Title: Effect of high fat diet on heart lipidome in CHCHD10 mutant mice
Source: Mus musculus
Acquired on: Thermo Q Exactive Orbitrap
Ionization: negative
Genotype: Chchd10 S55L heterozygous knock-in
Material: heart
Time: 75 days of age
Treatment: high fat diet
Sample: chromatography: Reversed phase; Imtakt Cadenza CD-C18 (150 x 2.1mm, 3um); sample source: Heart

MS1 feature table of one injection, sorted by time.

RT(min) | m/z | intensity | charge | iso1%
8.82 | 515.353 | 4.3e4 | 1 | 32
8.92 | 797.114 | 1.9e5 | 1 | 50
8.92 | 815.081 | 1.2e5 | 1 | 50
8.92 | 525.381 | 9.6e4 | 1 | 36
8.95 | 604.365 | 3.5e5 | 1 | 33
8.95 | 577.346 | 1.2e5 | - | -
8.95 | 587.375 | 7.9e4 | 1 | 43
8.95 | 541.369 | 5.8e4 | 1 | 30
8.95 | 579.342 | 4.0e4 | 1 | 42
8.95 | 329.047 | 3.9e4 | - | -
9.01 | 325.275 | 6.0e4 | 1 | 18
9.09 | 329.249 | 5.0e4 | 1 | 25
9.16 | 596.395 | 3.2e5 | 1 | 31
9.16 | 664.382 | 5.1e4 | 1 | 32
9.22 | 923.508 | 1.6e5 | 1 | 54
9.26 | 630.381 | 1.2e5 | 1 | 43
9.28 | 601.280 | 1.5e5 | 1 | 37
9.28 | 549.267 | 5.8e4 | - | -
9.28 | 585.265 | 4.9e4 | 1 | 32
9.28 | 595.263 | 4.5e4 | 1 | 41
9.30 | 550.283 | 5.0e5 | 1 | 30
9.30 | 533.293 | 4.6e5 | 1 | 32
9.30 | 523.263 | 6.8e4 | 1 | 27
9.30 | 669.268 | 6.8e4 | 1 | 19
9.30 | 618.272 | 5.6e4 | 1 | 24
9.30 | 563.283 | 4.9e4 | 1 | 40
9.30 | 566.256 | 4.2e4 | 1 | 32
9.49 | 923.508 | 1.2e5 | 1 | 56
9.57 | 508.342 | 6.7e4 | 1 | 29
9.59 | 736.521 | 3.6e5 | 1 | 46
9.74 | 677.399 | 2.5e5 | 1 | 37
9.76 | 651.383 | 3.5e5 | 1 | 37
9.78 | 719.371 | 4.6e4 | 1 | 48
9.80 | 923.508 | 2.3e5 | 1 | 53
9.80 | 945.490 | 6.1e4 | 1 | 42
9.80 | 467.321 | 3.9e4 | 1 | 32
10.16 | 355.159 | 8.5e4 | 1 | 18
10.16 | 442.167 | 4.3e4 | 1 | 39
10.18 | 1023.226 | 6.5e4 | 1 | 31
10.18 | 1040.216 | 5.0e4 | 1 | 39
10.18 | 423.328 | 4.9e4 | - | -
10.18 | 510.155 | 4.7e4 | 1 | 36
10.22 | 255.234 | 6.1e4 | 1 | 21
10.32 | 818.558 | 4.3e4 | 1 | 41
10.35 | 468.183 | 5.1e4 | 1 | 31
10.35 | 536.171 | 3.9e4 | 1 | 37
10.37 | 281.249 | 1.1e5 | 1 | 23
10.37 | 381.175 | 5.0e4 | 1 | 27
10.37 | 400.148 | 4.0e4 | 1 | 28
10.45 | 653.465 | 3.9e4 | 1 | 39
10.47 | 492.347 | 9.3e4 | 1 | 31
10.47 | 925.524 | 6.9e4 | 1 | 52
10.49 | 635.412 | 4.2e4 | 1 | 51
10.61 | 791.489 | 4.0e4 | 1 | 48
10.63 | 865.505 | 2.9e5 | 1 | 58
10.68 | 527.396 | 4.3e4 | 1 | 42
10.84 | 606.381 | 2.2e5 | 1 | 34
10.84 | 579.362 | 6.1e4 | 1 | 39
10.84 | 615.406 | 4.3e4 | 1 | 35
10.84 | 589.391 | 4.1e4 | 1 | 40
10.86 | 632.397 | 1.8e5 | 1 | 39
10.86 | 605.378 | 5.5e4 | - | -
10.90 | 767.489 | 1.0e5 | 1 | 51
11.07 | 841.505 | 2.9e5 | 1 | 54
11.07 | 909.493 | 4.0e4 | 1 | 50
11.11 | 911.462 | 4.3e4 | 2 | 77
11.19 | 624.426 | 6.2e4 | 1 | 36
11.19 | 903.466 | 4.4e4 | 2 | 82
11.22 | 605.407 | 7.3e4 | 1 | 41
11.24 | 867.521 | 7.8e4 | 1 | 57
11.40 | 902.483 | 4.1e4 | - | -
11.44 | 945.490 | 1.2e5 | 1 | 55
11.44 | 885.492 | 7.8e4 | 1 | 56
11.46 | 923.508 | 5.0e5 | 1 | 47
11.46 | 764.552 | 1.9e5 | 1 | 47
11.46 | 1013.479 | 3.9e4 | 1 | 44
11.61 | 443.248 | 8.5e4 | 1 | 30
11.80 | 743.489 | 7.4e4 | 1 | 46
11.90 | 793.505 | 4.4e5 | 1 | 52
11.90 | 867.520 | 1.9e5 | 1 | 54
11.90 | 861.492 | 5.5e4 | 1 | 57
11.92 | 939.480 | 4.1e4 | 1 | 70
11.94 | 876.482 | 1.1e5 | 1 | 54
11.96 | 843.520 | 6.8e4 | 1 | 56
11.96 | 944.469 | 4.7e4 | 1 | 51
11.99 | 604.463 | 5.9e4 | 1 | 38
11.99 | 949.523 | 4.1e4 | 1 | 58
12.07 | 819.521 | 1.0e5 | 1 | 49
12.13 | 880.516 | 1.4e5 | 1 | 59
12.21 | 905.522 | 6.9e4 | 1 | 64
12.25 | 837.492 | 2.1e5 | 1 | 47
12.25 | 922.470 | 3.9e4 | - | -
12.28 | 854.481 | 8.9e4 | - | -
12.28 | 905.480 | 6.7e4 | 1 | 55
12.40 | 846.589 | 5.4e4 | 1 | 51
12.40 | 1287.576 | 3.9e4 | 1 | 72
12.42 | 843.520 | 1.4e5 | 1 | 57
12.48 | 819.521 | 6.0e4 | - | -
12.48 | 574.452 | 4.6e4 | 1 | 38
12.52 | 852.482 | 1.6e5 | 1 | 52
